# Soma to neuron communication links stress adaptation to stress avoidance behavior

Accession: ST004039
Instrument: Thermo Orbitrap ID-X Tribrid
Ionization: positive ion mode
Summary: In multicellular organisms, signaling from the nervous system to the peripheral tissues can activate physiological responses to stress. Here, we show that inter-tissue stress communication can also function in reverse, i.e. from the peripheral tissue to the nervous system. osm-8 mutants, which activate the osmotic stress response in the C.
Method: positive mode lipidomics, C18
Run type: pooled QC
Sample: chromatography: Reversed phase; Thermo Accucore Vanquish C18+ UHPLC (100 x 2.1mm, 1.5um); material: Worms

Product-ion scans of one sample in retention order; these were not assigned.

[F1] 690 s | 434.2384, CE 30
m/z (Th)	66.3579	73.4196	83.1834	88.1124	140.5653
Relative intensity	0.80	0.91	0.82	1.00	0.79

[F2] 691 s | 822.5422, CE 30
m/z (Th)	86.0963	184.0732
Relative intensity	0.04	1.00

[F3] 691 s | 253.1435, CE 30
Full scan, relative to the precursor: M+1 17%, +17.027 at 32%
m/z (Th)	56.9623	81.5991	115.8724	168.4868
Relative intensity	0.93	1.00	0.86	1.00

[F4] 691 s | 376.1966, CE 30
m/z (Th)	50.1920	58.3996	61.5080	74.5321	88.1123	135.5180	173.3245	373.3034
Relative intensity	0.83	0.81	0.98	0.91	1.00	0.95	0.81	0.78

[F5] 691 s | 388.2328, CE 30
m/z (Th)	84.0275	88.1119	92.9942	144.8500	252.1298
Relative intensity	0.36	1.00	0.38	0.39	0.38

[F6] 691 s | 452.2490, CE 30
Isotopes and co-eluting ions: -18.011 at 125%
m/z (Th)	54.4045	66.2328	88.3164	97.9943	261.1084	304.3316
Relative intensity	0.87	0.75	0.81	0.80	1.00	0.82

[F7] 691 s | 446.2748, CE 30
m/z (Th)	88.1118	258.1483	334.0477	431.3412
Relative intensity	1.00	0.90	0.76	0.89

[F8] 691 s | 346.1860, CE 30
m/z (Th)	55.3212	74.3862	95.5633	179.8739
Relative intensity	0.81	0.78	0.81	1.00

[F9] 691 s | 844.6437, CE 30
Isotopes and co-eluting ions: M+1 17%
m/z (Th)	107.8640	146.9821	184.0730	185.0768	217.9376	603.8649	639.5364	661.5139	785.5127
Relative intensity	0.08	0.52	1.00	0.13	0.10	0.08	0.14	0.65	0.24

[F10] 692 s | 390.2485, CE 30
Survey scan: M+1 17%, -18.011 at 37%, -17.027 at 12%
m/z (Th)	71.0855	149.0235	277.1653	299.3208
Relative intensity	0.17	1.00	0.11	0.11

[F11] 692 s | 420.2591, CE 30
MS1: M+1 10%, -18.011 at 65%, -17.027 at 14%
m/z (Th)	53.2434	72.6474	87.4902	176.6588	216.0244	248.5978	314.0070	346.6239	385.9533
Relative intensity	1.00	0.79	0.85	0.84	0.82	0.96	0.81	0.86	0.91

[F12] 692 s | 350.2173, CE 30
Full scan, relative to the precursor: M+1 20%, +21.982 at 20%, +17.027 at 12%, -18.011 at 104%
m/z (Th)	61.5171	68.3829	73.8312	75.6528	84.8807	166.5397	168.5659	191.6107
Relative intensity	0.83	0.80	1.00	0.70	0.69	0.70	0.69	0.72

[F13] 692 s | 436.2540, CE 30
m/z (Th)	55.0177	149.0235	196.1080	380.8781
Relative intensity	0.43	1.00	0.43	0.44

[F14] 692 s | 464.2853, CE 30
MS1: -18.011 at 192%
m/z (Th)	54.0537	57.1657	68.9078	203.6499
Relative intensity	0.87	0.93	1.00	0.83

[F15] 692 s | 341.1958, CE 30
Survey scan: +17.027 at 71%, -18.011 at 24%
m/z (Th)	54.8299	54.8750	59.5836	84.7729	120.4331	155.7785	209.0790	292.5032
Relative intensity	0.92	0.92	0.71	0.83	1.00	0.84	0.89	0.82

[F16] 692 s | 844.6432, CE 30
m/z (Th)	107.8574	146.9821	184.0730	579.3778	662.5229	786.5055
Relative intensity	0.18	0.47	1.00	0.21	0.70	0.40

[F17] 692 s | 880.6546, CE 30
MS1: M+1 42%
m/z (Th)	119.0026	134.1125	184.0723	188.0910	305.9783	397.8069	835.6768
Relative intensity	0.14	0.14	1.00	0.14	0.19	0.15	0.16

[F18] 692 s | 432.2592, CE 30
m/z (Th)	53.9769	65.0859	66.7416	70.1894	88.1120	321.4108
Relative intensity	0.65	0.58	0.64	0.68	1.00	0.73

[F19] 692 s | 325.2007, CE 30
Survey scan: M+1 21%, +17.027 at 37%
m/z (Th)	92.0069	121.1010	220.9361	227.9902	262.8290
Relative intensity	0.94	1.00	0.96	0.85	0.98

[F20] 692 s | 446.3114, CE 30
m/z (Th)	56.2738	88.1119	98.4404	102.7429	105.8106	134.6830	156.1528	159.4411	184.8302	279.5624
Relative intensity	0.81	1.00	0.64	0.70	0.78	0.75	0.71	0.77	0.90	0.86

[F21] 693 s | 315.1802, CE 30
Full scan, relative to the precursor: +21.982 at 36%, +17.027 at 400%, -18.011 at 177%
m/z (Th)	53.2895	75.0978	83.3994	87.3898	101.8918	105.4148	172.7023
Relative intensity	0.72	1.00	0.77	0.78	0.84	0.73	0.82

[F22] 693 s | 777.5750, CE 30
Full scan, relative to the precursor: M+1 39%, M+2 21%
m/z (Th)	86.0959	184.0735	351.2256	356.6931	396.3419	490.3273	591.5361	637.5117
Relative intensity	0.52	0.63	0.33	0.49	0.36	1.00	0.43	0.51

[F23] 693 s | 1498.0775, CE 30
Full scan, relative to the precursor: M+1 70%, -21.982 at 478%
m/z (Th)	184.0732	272.3246	722.4780	758.5710	780.5534	781.5608
Relative intensity	1.00	0.10	0.10	0.12	0.11	0.09

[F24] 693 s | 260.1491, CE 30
m/z (Th)	80.0545	80.1076	165.0919	208.9089	210.7555
Relative intensity	1.00	0.93	0.89	0.76	0.78

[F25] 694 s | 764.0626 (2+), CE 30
m/z (Th)	184.0731	186.0778	268.5101	479.6522	490.8871
Relative intensity	1.00	0.16	0.10	0.10	0.11

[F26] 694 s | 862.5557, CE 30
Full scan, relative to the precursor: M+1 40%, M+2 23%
m/z (Th)	146.9812	184.0737	185.0771	264.1369	343.6593	437.0685	575.5049	597.4847	721.4825	780.5551
Relative intensity	1.00	0.62	0.22	0.19	0.18	0.18	0.23	0.61	0.53	0.93

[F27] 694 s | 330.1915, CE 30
m/z (Th)	109.5282	111.3372	140.4893	159.2547	251.5644	256.5356	260.8166
Relative intensity	1.00	0.74	0.78	0.76	0.89	0.74	0.82

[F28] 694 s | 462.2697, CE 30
m/z (Th)	51.9759	61.0505	105.9779	139.9254	229.1886	271.2253
Relative intensity	0.89	0.93	0.94	1.00	0.91	0.92

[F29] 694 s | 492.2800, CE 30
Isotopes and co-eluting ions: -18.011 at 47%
m/z (Th)	79.5660	90.6695	163.6824	178.5603	190.8774	294.4390	401.7607	472.9675
Relative intensity	0.88	1.00	0.97	0.82	0.77	0.84	0.85	0.93

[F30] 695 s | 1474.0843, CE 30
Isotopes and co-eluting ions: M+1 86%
m/z (Th)	184.0731	758.5691
Relative intensity	1.00	0.10

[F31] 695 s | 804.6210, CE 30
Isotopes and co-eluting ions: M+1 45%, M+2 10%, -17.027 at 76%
m/z (Th)	90.4203	104.6432	146.2961	184.0731	189.0640	224.5172	337.2805
Relative intensity	0.05	0.05	0.06	1.00	0.05	0.05	0.05

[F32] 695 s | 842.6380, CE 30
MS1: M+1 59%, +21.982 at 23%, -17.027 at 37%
m/z (Th)	184.0730	214.2676	248.0995	659.4951	723.6697	784.5922
Relative intensity	1.00	0.09	0.08	0.10	0.08	0.12

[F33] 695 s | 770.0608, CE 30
m/z (Th)	86.0964	146.9816	184.0731	490.3326	564.5070	575.5047	586.4908	597.4875	710.4774	721.4744
Relative intensity	0.07	0.24	1.00	0.07	0.03	0.04	0.07	0.06	0.04	0.04

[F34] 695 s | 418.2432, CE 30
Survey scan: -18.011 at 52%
m/z (Th)	86.8544	90.6376	90.7330	101.2974	146.9279	213.7471	221.2791	237.5760
Relative intensity	0.83	0.89	0.82	0.70	0.81	0.90	0.78	1.00

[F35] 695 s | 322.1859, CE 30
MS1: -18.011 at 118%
m/z (Th)	62.9637	70.6513	96.9107	230.6277	320.3801
Relative intensity	0.98	0.92	0.92	0.93	1.00

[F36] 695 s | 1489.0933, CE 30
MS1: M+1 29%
m/z (Th)	184.0730	185.0773	418.8120	422.1361	512.8166
Relative intensity	1.00	0.09	0.05	0.05	0.05

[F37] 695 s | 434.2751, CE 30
m/z (Th)	55.5887	72.7582	78.1161	88.1118	141.4155	188.0037
Relative intensity	0.50	0.56	0.69	1.00	0.56	0.57

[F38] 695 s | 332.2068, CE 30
m/z (Th)	78.7285	90.3506	113.0598	124.7466
Relative intensity	0.83	1.00	0.92	0.87

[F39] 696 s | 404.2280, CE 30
m/z (Th)	50.0630	88.1119	95.9403	134.1725	183.2319
Relative intensity	0.79	0.89	0.80	1.00	0.91

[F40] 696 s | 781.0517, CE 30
m/z (Th)	86.0963	146.9816	184.0734	453.2377	575.5027	576.5073	597.4852	598.4883	721.4770	722.4799
Relative intensity	0.21	1.00	0.05	0.05	0.27	0.11	0.45	0.17	0.25	0.13

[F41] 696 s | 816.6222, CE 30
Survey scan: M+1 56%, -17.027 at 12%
m/z (Th)	184.0731	758.5668
Relative intensity	1.00	0.07

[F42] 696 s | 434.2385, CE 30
m/z (Th)	55.3886	55.4105	89.8715	152.3318
Relative intensity	1.00	0.83	0.78	0.82

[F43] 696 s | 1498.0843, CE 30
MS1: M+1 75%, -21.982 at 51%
m/z (Th)	184.0521	184.0731	185.0767	387.9189	554.7282	758.5688	759.5737	1144.5643
Relative intensity	0.03	1.00	0.06	0.02	0.02	0.05	0.05	0.02

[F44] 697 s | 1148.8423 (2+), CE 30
m/z (Th)	184.0731	490.3356	597.4841	709.6713	721.4889	758.5639	759.5860	780.5450	781.5463	887.7728
Relative intensity	1.00	0.13	0.16	0.10	0.22	0.13	0.10	0.36	0.13	0.11

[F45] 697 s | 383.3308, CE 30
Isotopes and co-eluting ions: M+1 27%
m/z (Th)	51.9871	84.9230	123.0794	236.0790	308.1501	383.3306
Relative intensity	0.17	0.22	0.17	0.21	0.20	1.00

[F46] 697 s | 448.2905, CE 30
m/z (Th)	88.1118	144.9384	343.7307	422.7377
Relative intensity	1.00	0.31	0.38	0.36

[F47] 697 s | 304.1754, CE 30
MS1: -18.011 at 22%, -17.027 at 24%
m/z (Th)	65.8824	69.4162	69.6653	75.1107	83.4598	91.6349	177.2811	278.6047
Relative intensity	0.84	1.00	0.95	0.91	0.89	0.80	0.80	0.80

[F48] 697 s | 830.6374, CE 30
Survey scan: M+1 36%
m/z (Th)	146.9814	184.0731	545.2180	647.4993	648.5067	771.4913	772.5923
Relative intensity	0.23	1.00	0.04	0.35	0.04	0.08	0.06

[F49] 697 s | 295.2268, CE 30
m/z (Th)	55.2396	94.7520
Relative intensity	0.99	1.00

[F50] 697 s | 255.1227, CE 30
m/z (Th)	65.0880	72.6490	134.4970	136.2360	167.1071
Relative intensity	0.77	0.63	0.96	0.67	1.00

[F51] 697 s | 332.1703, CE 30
m/z (Th)	51.0371	57.7340	68.1222	86.4607	102.3936	113.5293	273.7774
Relative intensity	0.95	0.86	0.75	0.76	1.00	0.84	0.77

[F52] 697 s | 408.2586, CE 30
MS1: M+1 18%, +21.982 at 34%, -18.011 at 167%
m/z (Th)	56.6988	80.2832	88.6989	99.0441	113.7940	123.2600	249.5161
Relative intensity	0.75	0.69	0.82	1.00	0.88	0.80	0.86

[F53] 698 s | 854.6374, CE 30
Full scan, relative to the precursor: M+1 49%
m/z (Th)	93.0861	143.0041	184.0731	393.6599	796.5891
Relative intensity	0.04	0.04	1.00	0.04	0.05

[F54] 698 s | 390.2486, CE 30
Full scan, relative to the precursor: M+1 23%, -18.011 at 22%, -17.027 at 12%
m/z (Th)	71.0853	104.0585	149.0232	167.0332
Relative intensity	0.11	0.09	1.00	0.14

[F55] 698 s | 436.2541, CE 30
m/z (Th)	149.0232	171.0578	172.9234	431.9132
Relative intensity	1.00	0.32	0.31	0.35

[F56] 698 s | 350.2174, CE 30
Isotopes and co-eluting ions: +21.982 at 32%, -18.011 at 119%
m/z (Th)	69.1076	72.4066	96.9829	133.8822	138.3928
Relative intensity	0.84	1.00	0.83	0.75	0.85

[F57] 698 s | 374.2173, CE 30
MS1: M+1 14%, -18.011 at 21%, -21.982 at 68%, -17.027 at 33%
m/z (Th)	51.7660	59.7352	64.8474	75.5265	82.6809	94.5595	136.3669
Relative intensity	0.71	0.88	1.00	0.65	0.88	0.79	0.71

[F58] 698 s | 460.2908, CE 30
m/z (Th)	69.9473	154.8742	159.0652	184.0990	192.0032	418.2596
Relative intensity	0.54	0.54	1.00	0.59	0.54	0.59

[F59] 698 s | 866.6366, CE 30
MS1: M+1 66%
m/z (Th)	184.0732	404.2691	574.7818	697.6584
Relative intensity	1.00	0.09	0.08	0.08

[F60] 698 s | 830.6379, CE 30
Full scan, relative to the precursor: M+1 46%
m/z (Th)	146.9819	184.0731	185.0761	497.3821	648.4997	778.9671	804.7974
Relative intensity	0.19	1.00	0.07	0.06	0.22	0.06	0.05

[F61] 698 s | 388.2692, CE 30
m/z (Th)	64.8226	79.6063	81.7447	84.5270	88.1118	102.1279	284.7271
Relative intensity	0.35	0.37	0.39	0.36	1.00	0.41	0.34

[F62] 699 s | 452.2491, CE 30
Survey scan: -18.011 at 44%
m/z (Th)	130.3243	160.3405	187.1506	254.3368	260.5567
Relative intensity	0.87	0.94	0.90	1.00	0.83

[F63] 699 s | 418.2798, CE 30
m/z (Th)	88.1119	97.0653	118.9263	248.9498
Relative intensity	1.00	0.65	0.69	0.68

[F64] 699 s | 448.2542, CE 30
m/z (Th)	52.9705	56.2084	64.5335	67.6027	88.1119	152.7837
Relative intensity	0.26	0.23	0.23	0.23	1.00	0.25

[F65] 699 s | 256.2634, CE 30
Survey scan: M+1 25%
m/z (Th)	57.9431	64.7301	65.1557	256.2624
Relative intensity	0.18	0.20	0.21	1.00

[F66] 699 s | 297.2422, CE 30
m/z (Th)	52.9632	54.7157	88.5947	235.2754
Relative intensity	0.87	0.83	0.88	1.00

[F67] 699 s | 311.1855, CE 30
m/z (Th)	53.0483	74.9689	86.0476	109.1009
Relative intensity	0.98	1.00	0.85	1.00

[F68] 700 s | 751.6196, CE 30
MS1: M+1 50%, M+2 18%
m/z (Th)	123.1168	184.1692	202.1075	302.1946	311.2944	368.3520	369.3528	611.5027	651.5277	751.6207
Relative intensity	0.08	0.31	0.11	0.16	0.10	0.96	0.08	0.08	0.18	1.00

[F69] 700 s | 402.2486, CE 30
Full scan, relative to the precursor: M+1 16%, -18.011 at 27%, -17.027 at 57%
m/z (Th)	65.0248	88.1115	95.0854	102.1280	238.0865	381.3166
Relative intensity	0.56	1.00	0.52	0.67	0.47	0.55

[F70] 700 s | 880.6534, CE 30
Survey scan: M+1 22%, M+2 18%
m/z (Th)	99.3721	105.6730	131.0184	144.2105	145.6189	184.0729	232.6053	760.6843
Relative intensity	0.10	0.10	0.09	0.10	0.10	1.00	0.13	0.10

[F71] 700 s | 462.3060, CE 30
m/z (Th)	52.2722	63.2855	70.3417	79.7216	79.8115	88.1117	102.1271	183.0314	184.2844	390.5694
Relative intensity	0.74	0.82	0.79	0.71	0.75	1.00	0.86	0.86	0.83	0.92

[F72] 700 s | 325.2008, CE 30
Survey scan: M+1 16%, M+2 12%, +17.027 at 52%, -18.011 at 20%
m/z (Th)	59.1344	64.6202	86.3478	101.0602	140.2841	309.2852
Relative intensity	0.80	0.79	0.83	0.89	1.00	0.91

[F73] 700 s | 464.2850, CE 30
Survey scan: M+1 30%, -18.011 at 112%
m/z (Th)	88.1121	110.8885	381.3884	384.9704
Relative intensity	1.00	0.76	0.81	0.86

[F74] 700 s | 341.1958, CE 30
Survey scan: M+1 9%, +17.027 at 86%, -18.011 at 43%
m/z (Th)	50.5640	55.9795	74.8018	96.3681	107.3335	191.4173	241.3502
Relative intensity	0.90	0.86	1.00	0.78	0.99	0.92	0.90

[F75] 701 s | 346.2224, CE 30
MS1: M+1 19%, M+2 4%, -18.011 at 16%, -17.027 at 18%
m/z (Th)	71.9385	75.0660	160.8499	201.8010
Relative intensity	0.82	0.84	1.00	0.82

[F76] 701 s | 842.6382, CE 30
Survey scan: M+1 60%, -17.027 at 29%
m/z (Th)	168.0629	184.0731	208.8982	216.1677	288.3075	659.4898
Relative intensity	0.05	1.00	0.05	0.05	0.05	0.06

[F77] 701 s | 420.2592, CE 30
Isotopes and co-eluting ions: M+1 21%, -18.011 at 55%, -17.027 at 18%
m/z (Th)	54.0644	59.0600	86.4955	96.8214	98.7189	108.2956	153.0923	269.5915	355.6043
Relative intensity	0.70	0.84	0.74	0.88	0.74	0.82	0.92	0.72	1.00

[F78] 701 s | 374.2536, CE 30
m/z (Th)	54.0595	61.0722	88.1120	169.0866	174.8833
Relative intensity	0.59	0.54	1.00	0.69	0.50

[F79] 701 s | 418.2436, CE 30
m/z (Th)	68.0453	88.1121	321.3898	323.3896	354.2122	396.6564
Relative intensity	0.68	1.00	0.70	0.74	0.76	0.63

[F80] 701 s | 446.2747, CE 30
m/z (Th)	52.0789	59.0605	88.1118	153.9557
Relative intensity	0.57	0.63	1.00	0.53

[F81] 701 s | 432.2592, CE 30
m/z (Th)	57.8331	62.3960	70.2347	88.1119	93.8183	186.3347
Relative intensity	0.30	0.27	0.25	1.00	0.28	0.27

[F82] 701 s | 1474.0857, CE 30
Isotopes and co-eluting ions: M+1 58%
m/z (Th)	184.0728	211.6032	442.5894	451.1028
Relative intensity	1.00	0.13	0.14	0.13

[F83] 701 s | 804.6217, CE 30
m/z (Th)	95.8792	164.9699	184.0732	222.0819
Relative intensity	0.08	0.06	1.00	0.07

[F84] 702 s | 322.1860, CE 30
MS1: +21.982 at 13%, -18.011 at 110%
m/z (Th)	100.9526	102.2023	124.0557	146.3920	150.2615	171.5894	181.5148	201.3161	226.7582
Relative intensity	0.81	0.94	0.67	0.75	1.00	0.93	0.85	0.75	0.85

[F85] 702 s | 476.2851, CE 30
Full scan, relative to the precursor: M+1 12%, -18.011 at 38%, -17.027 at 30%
m/z (Th)	54.7406	59.0603	72.2219	74.5993	75.5662	75.5847	84.0811	107.2064	192.9523
Relative intensity	0.92	0.93	0.84	0.76	1.00	0.86	0.81	0.83	0.80

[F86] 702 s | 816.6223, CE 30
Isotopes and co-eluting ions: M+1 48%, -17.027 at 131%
m/z (Th)	119.8120	175.4814	184.0732	758.5750
Relative intensity	0.04	0.04	1.00	0.05

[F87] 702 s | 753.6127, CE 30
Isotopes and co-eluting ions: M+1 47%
m/z (Th)	86.0963	184.0733
Relative intensity	0.02	1.00

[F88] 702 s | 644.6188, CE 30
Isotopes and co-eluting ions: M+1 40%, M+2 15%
m/z (Th)	89.0599	133.0867	136.0775	218.0264
Relative intensity	1.00	0.89	0.72	0.59

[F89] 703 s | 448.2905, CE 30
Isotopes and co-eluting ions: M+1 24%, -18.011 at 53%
m/z (Th)	82.6195	88.1119	131.9995	148.7858
Relative intensity	0.34	1.00	0.35	0.33

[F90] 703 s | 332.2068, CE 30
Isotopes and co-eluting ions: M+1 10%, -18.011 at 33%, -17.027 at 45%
m/z (Th)	72.0721	88.1121	97.0527	97.0634	136.9535
Relative intensity	1.00	0.98	0.85	0.85	0.88

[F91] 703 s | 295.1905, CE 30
m/z (Th)	71.5254	111.8069	144.4473
Relative intensity	1.00	0.96	0.96

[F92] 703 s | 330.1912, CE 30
m/z (Th)	152.6412	262.0687
Relative intensity	1.00	0.95

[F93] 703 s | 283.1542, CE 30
m/z (Th)	71.1251	73.0197	123.9013
Relative intensity	0.77	0.79	1.00

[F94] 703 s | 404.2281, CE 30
m/z (Th)	69.9707	88.1119	161.9803	280.7784
Relative intensity	0.39	1.00	0.40	0.41

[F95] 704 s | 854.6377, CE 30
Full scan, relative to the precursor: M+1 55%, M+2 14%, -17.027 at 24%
m/z (Th)	184.0732	796.5842
Relative intensity	1.00	0.07

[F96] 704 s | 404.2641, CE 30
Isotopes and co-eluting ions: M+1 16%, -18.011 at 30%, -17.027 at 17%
m/z (Th)	88.1116	193.9765	222.9905	290.0801
Relative intensity	0.98	1.00	0.94	0.88

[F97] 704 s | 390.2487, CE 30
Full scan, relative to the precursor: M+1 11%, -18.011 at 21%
m/z (Th)	57.5780	82.8319	88.1118	149.0233	167.0335	204.3804
Relative intensity	0.11	0.10	0.17	1.00	0.20	0.12

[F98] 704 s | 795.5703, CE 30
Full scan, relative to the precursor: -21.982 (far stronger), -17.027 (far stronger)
m/z (Th)	86.0963	184.0733
Relative intensity	0.03	1.00

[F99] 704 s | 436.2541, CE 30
m/z (Th)	60.6904	118.2158	118.7165	132.1212	149.0233	211.0141	402.5042
Relative intensity	0.31	0.27	0.28	0.27	1.00	0.30	0.29

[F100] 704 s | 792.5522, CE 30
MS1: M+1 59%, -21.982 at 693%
m/z (Th)	86.0960	117.9649	146.9815	162.9573	184.0733	514.9689	637.5150	665.3179	792.5563
Relative intensity	0.20	0.20	0.20	0.21	1.00	0.19	0.33	0.20	0.62
